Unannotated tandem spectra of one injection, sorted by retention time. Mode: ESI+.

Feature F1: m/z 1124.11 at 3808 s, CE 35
659.3407 100
873.3278 35
992.2878 69

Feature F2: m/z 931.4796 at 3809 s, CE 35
301.0624 24
307.9532 21
444.5013 32
572.1794 51
606.8594 94
612.5126 22
624.6247 100
658.4255 22
671.7714 58
730.9312 55
768.4409 58
834.3508 22
835.0344 67
843.1329 49
897.9998 30
899.3046 22
913.4620 56
914.5889 48

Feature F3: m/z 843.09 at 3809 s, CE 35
341.1654 52
478.4460 57
507.0659 58
513.1327 33
555.3812 89
573.7718 57
608.1526 40
611.2715 94
662.2143 55
669.4908 51
713.3589 100
714.3444 41
789.3034 17
810.9196 73
824.2321 97
824.8542 55
825.6357 83

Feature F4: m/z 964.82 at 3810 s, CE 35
416.3247 37
725.4886 38
796.9093 38
813.2624 29
939.3254 100
945.9097 59
953.2053 22
962.5132 54

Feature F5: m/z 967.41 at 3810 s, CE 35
351.1276 7
395.2027 13
536.3990 17
576.1400 10
579.8810 10
615.4098 7
841.3120 6
846.9528 8
863.7068 17
894.8568 100
935.6967 8
949.1226 98

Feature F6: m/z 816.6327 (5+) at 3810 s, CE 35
754.5934 14
771.2954 21
779.8001 8
780.4007 13
875.8979 25
880.5737 9
951.0660 16
1103.5403 7
1196.9951 10
1812.6165 12
1890.3776 18
1933.5403 15
1938.9755 100
1941.3655 8
1963.1902 10
1965.5201 15
1969.2166 23
1983.8674 54

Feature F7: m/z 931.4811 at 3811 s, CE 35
290.2356 40
300.2056 8
543.2999 27
643.1163 13
671.5830 54
699.2109 8
711.4566 13
782.5312 49
803.2206 34
817.9145 9
844.8903 49
885.0614 25
887.1030 12
894.9697 13
899.4398 34
903.9368 100
905.6233 40
913.4889 72

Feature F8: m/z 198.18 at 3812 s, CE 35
68.9055 56
72.0346 25
80.9586 26
85.9491 18
92.9508 28
94.9494 22
97.0565 100
107.0081 39
111.0604 39
121.0450 50
135.1526 17
138.1199 25
151.9935 37
156.9733 30
163.0935 22
170.1673 25
180.1329 94
181.0580 44

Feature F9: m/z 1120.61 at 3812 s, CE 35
566.2092 36
759.0652 12
761.2538 57
821.0807 21
970.9227 100
1055.7396 75
1077.7749 31
1102.9670 27

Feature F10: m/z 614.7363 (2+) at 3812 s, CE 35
273.4052 5
333.1920 100
421.4355 4
483.0469 5
501.1618 5
555.6800 7
579.1772 8
580.4118 6
596.4753 13
597.3885 79
598.4749 18
641.8088 6

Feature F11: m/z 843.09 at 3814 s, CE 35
248.0078 41
266.0034 84
276.2302 37
278.8990 23
315.0240 32
789.0590 100
792.0167 82
796.4620 95
812.7599 81
824.6071 39

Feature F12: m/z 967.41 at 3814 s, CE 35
523.1490 14
563.3835 28
586.9438 9
711.2941 62
720.7328 55
743.4018 20
796.4328 18
804.2018 17
862.7737 100
885.0582 24
930.6735 9
941.7293 21
949.0967 19

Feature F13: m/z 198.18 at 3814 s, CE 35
71.9605 6
80.8706 20
90.9373 29
96.0598 9
96.9557 56
99.9935 25
110.8891 48
113.9204 43
121.1469 42
125.0484 29
138.1467 60
141.9410 17
151.9863 18
156.8305 90
177.2244 84
179.9520 100

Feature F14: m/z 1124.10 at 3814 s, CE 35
816.3409 56
823.2548 45
890.4625 63
1038.0913 100

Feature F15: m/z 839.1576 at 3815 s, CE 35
252.8192 16
420.8303 42
599.3057 38
621.2888 21
672.4605 13
697.8369 26
716.2542 39
720.2990 11
783.7996 6
803.3156 22
810.4832 18
820.3441 73
821.3415 56
829.3766 100

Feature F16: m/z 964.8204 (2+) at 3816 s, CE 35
977.9499 5
1714.3132 5
1890.3148 4
1897.0892 13
1904.7727 5
1907.7452 21
1921.0756 100

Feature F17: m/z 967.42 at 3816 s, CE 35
515.5976 14
654.6844 11
872.7383 48
922.1631 63
931.0112 100

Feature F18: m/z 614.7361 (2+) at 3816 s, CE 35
332.1299 4
333.2474 31
382.4517 4
478.2195 8
554.7861 8
556.6288 7
566.2661 6
570.4199 5
579.1884 12
583.4167 4
585.4471 9
586.5951 6
596.5178 46
597.4564 100
598.5762 9
606.3758 9
695.5424 7
1099.4329 5

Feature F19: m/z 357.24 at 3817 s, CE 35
321.2671 10
325.1855 6
329.3724 5
339.1778 100

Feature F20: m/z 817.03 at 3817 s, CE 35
310.2194 9
560.0676 7
632.0981 8
641.2170 8
662.9656 10
716.4417 14
718.4927 11
726.9725 9
738.3532 8
751.2015 26
755.2857 19
758.2975 13
760.2180 9
780.3442 100
781.7083 8
798.3676 8
799.6539 14
800.3422 9

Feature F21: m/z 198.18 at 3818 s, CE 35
68.9149 16
80.9755 31
82.9718 58
85.8691 13
93.0005 38
95.0560 30
96.9839 100
99.9583 36
107.0183 53
110.9853 34
114.0223 21
121.0506 49
125.1208 26
128.1022 31
142.1571 12
152.0574 47
170.2004 22
180.0999 53

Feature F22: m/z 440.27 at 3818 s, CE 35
230.9878 20
261.0395 16
284.1523 13
327.1209 31
328.3115 11
334.2618 10
348.0746 16
376.4638 15
402.0247 33
404.3859 15
405.4099 23
419.2849 34
422.0925 100
423.2169 28
425.3575 41
425.9914 14
429.9201 27
430.7104 14

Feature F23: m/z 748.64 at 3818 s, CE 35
422.3469 16
464.9873 13
483.8077 4
566.1511 10
591.7888 6
593.0280 13
595.4860 10
598.9951 13
600.4913 12
614.2625 23
641.2507 14
649.5931 18
672.4202 8
686.2123 6
715.9361 27
716.7892 23
730.5865 100

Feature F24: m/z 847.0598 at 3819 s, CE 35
295.0843 5
419.7000 7
438.5040 21
476.2910 15
531.2125 17
583.2377 17
616.4456 6
691.5050 10
714.6767 16
769.7150 11
776.8752 10
803.2460 100
804.8994 23
814.2662 23
828.2580 10
829.1505 15

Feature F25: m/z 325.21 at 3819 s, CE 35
268.2669 18
269.2553 100
307.2317 25

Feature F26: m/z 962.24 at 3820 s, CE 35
701.2401 19
707.4518 28
712.2203 56
754.5457 21
762.6092 38
766.3380 69
775.3125 60
783.4595 74
789.1147 12
890.0214 100
906.1721 26
943.3635 70
944.1082 50
944.7267 11

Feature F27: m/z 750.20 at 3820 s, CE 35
345.0880 44
348.8203 29
429.5280 36
492.6909 22
597.2667 52
624.0753 22
662.2533 28
667.8549 78
675.7813 51
680.1282 68
702.7641 38
707.8782 21
712.2137 21
713.4739 23
717.7709 15
732.3554 100
733.5459 28
735.2759 79

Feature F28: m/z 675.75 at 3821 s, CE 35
265.1686 26
364.9608 16
460.1157 17
463.3118 25
487.0746 19
510.4363 16
524.2424 18
525.1158 16
555.2250 15
578.5614 31
581.7328 33
590.1879 23
637.3867 15
643.3562 55
653.3075 16
657.1367 100
658.3455 29
666.9385 18

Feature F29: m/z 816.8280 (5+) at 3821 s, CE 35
599.1840 11
700.4294 12
704.7169 22
749.5264 11
754.6109 21
755.4796 12
758.2169 13
880.3679 52
881.1580 29
913.4626 12
1088.5435 27
1846.2264 19
1902.0188 15
1906.7498 36
1938.3817 11
1973.2780 100
1984.6097 89
1995.1726 32

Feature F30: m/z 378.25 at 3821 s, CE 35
127.0374 7
145.0030 7
169.1474 11
192.0986 13
223.0017 68
224.0965 100
247.2368 13
249.1801 14
288.9401 17
318.1680 9
333.1116 13
342.1162 7
343.0585 24
347.1866 11
350.2043 8
360.1948 81
361.1342 25
363.0504 9

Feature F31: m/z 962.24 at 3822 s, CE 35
428.1168 11
574.6329 18
654.0702 41
681.2513 15
706.6295 67
719.6396 10
759.5856 8
875.6450 24
901.8854 15
902.6531 40
916.0418 6
925.7892 36
926.4030 12
939.3133 100
944.3848 55

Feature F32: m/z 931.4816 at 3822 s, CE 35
282.2643 23
356.9288 38
444.3578 9
445.1500 27
453.3175 10
463.7567 14
537.8048 23
595.2187 15
625.1244 65
706.7117 14
742.4810 24
752.9093 14
760.9211 14
809.3006 40
860.3569 31
873.9368 14
897.3125 26
914.5634 100

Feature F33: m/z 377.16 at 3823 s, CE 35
191.0623 20
223.0282 100
327.1918 5
359.1073 12

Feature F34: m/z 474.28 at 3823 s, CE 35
246.0729 14
247.2294 15
323.4035 16
358.2404 22
358.8864 13
365.1407 17
411.1164 16
413.2267 28
427.9999 19
431.3928 28
433.2135 35
438.1453 43
439.2080 51
443.3045 31
456.1230 71
457.3609 100
460.0173 34
465.4612 13

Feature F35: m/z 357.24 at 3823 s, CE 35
321.3500 4
325.2604 8
339.2063 100

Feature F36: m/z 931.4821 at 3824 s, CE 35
300.2246 31
444.3849 26
560.2132 27
576.2319 100
625.2969 17
671.4506 20
688.3885 28
724.3732 34
796.2932 10
802.0910 24
863.2520 8
873.6923 53
893.9196 9
905.7191 26
914.1133 39

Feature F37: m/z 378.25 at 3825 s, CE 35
144.9907 12
181.1008 7
191.0735 6
191.9086 9
193.2031 6
223.1832 66
224.0643 100
230.8334 6
273.3116 6
288.9417 13
337.0731 8
343.3986 12
346.7745 17
347.9364 7
350.3213 7
360.1680 65
361.1330 23
363.1805 12

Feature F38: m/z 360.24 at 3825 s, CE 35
193.2103 15
223.0882 15
237.0902 15
246.8627 22
275.2531 18
288.1386 18
289.1514 46
295.7614 10
310.7426 9
315.0258 26
318.8741 9
321.2526 26
325.1988 93
329.3868 18
332.2090 31
342.1617 100
342.9729 32
351.3966 17

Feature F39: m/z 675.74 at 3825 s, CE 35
244.9362 23
351.2498 19
390.3733 31
423.5200 20
431.2535 16
438.9486 20
496.3157 28
510.1173 23
572.5109 16
585.5967 23
608.7571 47
611.1990 34
619.1312 33
639.0878 19
643.4277 38
648.2870 27
655.0533 20
657.2286 100

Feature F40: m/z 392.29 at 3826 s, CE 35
148.9006 100
149.9651 47
151.0806 16
165.1500 14
166.9986 20
197.1918 13
225.1942 13
278.9724 42
298.7219 15
332.1929 27
339.0717 11
348.2767 12
349.7578 17
356.8855 59
374.1967 69
375.1127 35
376.2728 14
378.2248 16

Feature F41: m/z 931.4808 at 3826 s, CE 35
300.3560 17
409.2120 32
420.4176 68
445.2901 16
463.9609 33
533.1403 84
624.5029 100
625.3799 19
786.1789 30
834.3390 23
868.1934 23
873.6463 18
894.2484 16
896.4552 34
903.9332 15
909.1683 52
913.3301 14
914.5726 99

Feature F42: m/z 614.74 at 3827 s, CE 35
283.2885 32
360.3215 27
361.4212 24
365.4106 51
375.2998 11
376.4235 83
445.1088 100
452.9462 25
478.1514 10
490.2864 41
501.3143 74
518.3273 13
519.2739 9
577.0820 24
580.5181 12
596.4870 67

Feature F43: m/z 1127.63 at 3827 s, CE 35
499.7173 34
521.4442 11
900.5830 20
978.8116 17
1090.8950 55
1109.5054 100

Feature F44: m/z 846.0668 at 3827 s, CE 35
327.1039 12
366.2526 16
602.1204 10
679.4094 20
682.2886 16
694.3266 12
696.2800 27
715.4753 17
740.7402 7
770.4332 8
774.5635 13
781.3350 19
802.2070 23
803.4316 100
813.2064 11
816.4770 10
828.5157 5
829.3249 9

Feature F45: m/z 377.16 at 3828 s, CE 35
191.1167 18
223.0093 100
317.3318 9
358.9018 17

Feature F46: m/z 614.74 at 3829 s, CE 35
221.2264 10
333.2432 34
343.2142 11
365.2986 14
439.1519 13
443.2321 12
448.1266 18
449.2810 13
450.4472 13
478.4253 26
485.7455 14
514.3475 11
517.0516 19
532.0530 15
553.8585 29
577.2936 16
596.3554 100
597.4083 74

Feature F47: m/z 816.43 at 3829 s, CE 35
309.9772 5
478.4166 19
516.1946 38
623.5940 22
653.1505 12
733.4575 74
772.4199 29
778.4252 100
798.8519 14
804.0665 50
807.1216 8
808.1520 17

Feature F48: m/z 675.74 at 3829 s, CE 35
299.3638 13
378.1874 10
390.4247 19
407.2389 10
417.2968 19
463.2562 10
469.1746 11
473.3385 13
488.5142 37
496.3124 13
510.3159 14
591.5604 15
625.7952 11
629.9571 16
643.0665 60
657.4164 100
658.0995 18
661.1966 12

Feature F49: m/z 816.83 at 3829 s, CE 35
379.3830 6
447.2833 7
473.1432 9
657.1310 13
684.0301 13
686.7741 12
697.5358 7
718.5179 14
721.9279 8
726.6462 10
728.1583 7
751.1603 28
755.3098 13
776.9194 10
780.2988 100
784.0954 7
795.1152 8
798.3145 6

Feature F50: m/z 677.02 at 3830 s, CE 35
218.2641 35
388.1850 33
401.0423 28
420.3976 17
444.2300 47
454.2953 19
475.1312 100
481.4990 48
482.2430 32
497.3054 17
515.6240 20
543.3720 30
578.2895 18
622.2133 26
644.7191 84
646.8431 35
658.6311 93
659.2818 34

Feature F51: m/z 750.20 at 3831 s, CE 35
264.0646 47
314.3352 35
449.4993 31
466.6650 35
476.3106 62
488.8892 20
505.2815 20
579.5068 19
584.2654 18
607.3342 36
616.6498 21
637.1112 29
671.2971 32
701.3942 100
717.1538 33
717.8122 29
731.4606 54
732.3710 53

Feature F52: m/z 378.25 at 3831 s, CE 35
161.0992 11
167.0453 10
223.1720 40
224.1843 100
288.2159 17
288.9257 25
318.1754 19
322.3603 12
329.3679 22
332.2900 30
336.0232 13
342.8469 59
346.2929 24
347.2106 12
359.7278 17
360.3553 32
361.0648 81
363.1610 14

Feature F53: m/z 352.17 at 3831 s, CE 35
335.1661 100

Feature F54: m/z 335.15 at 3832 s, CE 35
167.1097 10
181.0352 100
285.1718 5
303.0586 6

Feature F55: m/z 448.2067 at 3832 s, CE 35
171.1714 15
250.0865 13
324.2523 12
334.3188 40
335.1729 33
357.2421 14
369.3578 18
385.0029 26
395.2220 18
398.9745 32
403.2848 23
412.2018 29
413.2755 24
420.3898 12
421.2772 12
428.2168 17
429.3525 32
430.4696 100

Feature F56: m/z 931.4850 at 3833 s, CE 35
286.7348 14
523.1055 5
582.3162 12
624.7678 51
633.0966 24
657.6063 17
671.4825 46
769.5475 8
777.1882 35
867.8297 12
869.6754 5
885.2267 7
894.8974 10
901.4376 28
912.9340 100
914.0562 13

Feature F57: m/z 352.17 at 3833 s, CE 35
335.1409 100

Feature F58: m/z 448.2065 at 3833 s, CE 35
215.1260 24
233.9902 23
257.0659 40
273.1912 25
333.8345 58
372.4112 24
379.4674 69
380.8349 50
385.4074 30
387.2654 24
399.1202 35
402.2098 24
403.2773 64
411.3998 42
416.9520 25
430.3089 98
431.1431 24
438.7301 100

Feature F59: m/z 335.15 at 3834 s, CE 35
167.1097 11
181.1070 100
285.1976 8
303.1498 7
316.3398 13
317.2314 6

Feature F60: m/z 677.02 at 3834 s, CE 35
298.0816 32
425.2598 32
428.2886 41
439.4749 37
463.1984 32
479.3957 29
520.6575 82
548.2801 58
571.1057 87
586.1503 31
597.4399 34
608.6418 37
630.2797 28
633.2000 55
641.6740 42
643.5520 44
644.3160 100
649.3748 49

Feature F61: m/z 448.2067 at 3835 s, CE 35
239.1520 36
271.0544 27
332.1677 26
334.0136 20
335.3325 54
341.0643 25
384.4660 25
385.2138 21
388.2200 32
393.6820 20
403.3194 19
407.1341 17
411.3068 26
417.7510 41
420.6565 26
430.1724 100
431.2269 22
433.4468 20

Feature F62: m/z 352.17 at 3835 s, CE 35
335.1984 100

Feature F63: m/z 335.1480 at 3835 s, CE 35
167.1043 16
181.0226 100
285.2661 6
303.2171 4
316.3249 9
317.2461 5

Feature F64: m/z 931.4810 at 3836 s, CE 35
444.4109 12
593.2785 25
671.7165 10
674.8233 5
802.6037 4
843.0334 29
871.3745 6
884.3748 11
895.2864 25
899.2736 31
902.6740 38
905.1666 4
911.1248 100

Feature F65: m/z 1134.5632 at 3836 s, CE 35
825.4722 12
843.3655 100
915.3806 4
1116.5011 15

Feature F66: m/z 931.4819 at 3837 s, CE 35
264.2527 25
424.2139 42
444.4488 29
556.3535 73
605.9561 100
624.3493 98
663.6327 11
671.5637 35
775.1866 13
834.3178 21
869.3987 16
884.8521 34
913.5248 71

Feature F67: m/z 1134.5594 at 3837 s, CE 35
825.3337 26
843.4723 100
1116.3459 9

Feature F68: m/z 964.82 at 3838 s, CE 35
270.6980 32
381.1527 100
426.2496 58
469.1856 38

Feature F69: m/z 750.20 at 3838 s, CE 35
416.3079 13
504.1972 12
526.2986 41
533.2581 17
553.2839 27
585.1236 26
625.6455 13
640.1967 32
662.3615 12
692.2161 57
696.2104 25
701.5643 20
704.5386 60
714.3289 35
718.3735 30
731.1957 72
732.4190 100
740.1730 47

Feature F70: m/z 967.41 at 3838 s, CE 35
572.5650 23
583.3553 12
589.1999 32
636.4468 50
698.1207 8
877.2791 18
945.7952 100
948.8586 21
954.3166 19

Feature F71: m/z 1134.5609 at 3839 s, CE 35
444.3665 8
825.4783 27
843.4926 100
1116.3822 14

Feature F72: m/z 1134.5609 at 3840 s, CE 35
426.9117 5
673.0118 6
808.4791 4
825.3723 20
826.4564 16
843.4786 100
844.4043 44
916.8165 7
1116.6814 14
1117.5660 11
1126.2025 5

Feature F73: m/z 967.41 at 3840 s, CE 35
480.1343 24
507.3100 17
508.6906 39
679.9958 25
778.3660 27
923.5320 32
935.0883 100
935.8347 15

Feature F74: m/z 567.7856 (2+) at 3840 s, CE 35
271.0244 41
371.2726 31
387.9694 47
439.7208 37
448.7032 31
478.2319 46
505.3026 44
520.5442 63
522.4155 36
536.4024 65
549.1166 96
551.0986 41
584.6970 44
663.6597 64
673.1645 32
712.6345 54
765.2723 42
843.4066 100

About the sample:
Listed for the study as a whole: food metagenome, blank sample
Mass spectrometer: LTQ-FT (Thermo Fisher Scientific)
Sample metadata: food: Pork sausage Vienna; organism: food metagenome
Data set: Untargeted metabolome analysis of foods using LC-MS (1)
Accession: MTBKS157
